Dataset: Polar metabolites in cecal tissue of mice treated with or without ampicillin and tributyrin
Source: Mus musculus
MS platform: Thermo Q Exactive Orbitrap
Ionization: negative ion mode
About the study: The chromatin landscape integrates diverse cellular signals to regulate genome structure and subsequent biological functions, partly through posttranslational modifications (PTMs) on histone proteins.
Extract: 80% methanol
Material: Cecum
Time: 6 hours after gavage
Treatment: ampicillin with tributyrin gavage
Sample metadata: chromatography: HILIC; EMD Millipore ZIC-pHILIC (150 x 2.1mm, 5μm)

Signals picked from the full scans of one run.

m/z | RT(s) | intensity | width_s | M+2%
730.377 | 283 | 1.7e5 | 7 | -
603.354 | 283 | 1.3e5 | 18 | -
582.377 | 283 | 1.1e5 | 14 | -
605.024 | 283 | 6.3e4 | 11 | -
253.051 | 284 | 5.1e5 | 13 | -
280.122 | 284 | 2.1e5 | 13 | -
72.988 | 284 | 2.1e5 | 13 | -
275.023 | 284 | 1.4e5 | 9 | -
262.124 | 284 | 7.3e4 | 20 | -
155.035 | 284 | 5.8e4 | 9 | -
715.231 | 284 | 3.7e5 | 13 | -
519.144 | 284 | 3.4e5 | 16 | -
438.271 | 284 | 2.7e5 | 11 | -
592.363 | 284 | 2.4e5 | 25 | -
598.374 | 284 | 7.2e4 | 9 | -
99.020 | 286 | 4.5e5 | 27 | -
122.036 | 286 | 2.1e5 | 7 | -
232.065 | 286 | 1.6e5 | 9 | -
97.005 | 286 | 1.5e5 | 18 | -
261.007 | 286 | 1.2e5 | 9 | -
120.020 | 286 | 8.7e4 | 5 | -
146.036 | 286 | 6.7e4 | 27 | -
140.047 | 286 | 6.7e4 | 35 | -
204.124 | 286 | 6.2e4 | 13 | -
515.123 | 286 | 4.5e5 | 11 | -
463.283 | 286 | 4.3e5 | 11 | -
604.326 | 286 | 3.6e5 | 13 | -
522.357 | 286 | 3.4e5 | 11 | -
612.331 | 286 | 2.9e5 | 9 | -
593.370 | 286 | 2.5e5 | 27 | -
451.090 | 286 | 2.0e5 | 27 | -
702.345 | 286 | 1.9e5 | 5 | -
628.326 | 286 | 1.6e5 | 11 | -
492.310 | 286 | 1.5e5 | 7 | -
461.268 | 286 | 1.5e5 | 7 | -
518.362 | 286 | 1.3e5 | 13 | -
606.341 | 286 | 1.2e5 | 7 | -
444.334 | 286 | 9.9e4 | 9 | -
520.341 | 286 | 8.9e4 | 7 | -
591.390 | 286 | 6.6e4 | 7 | -
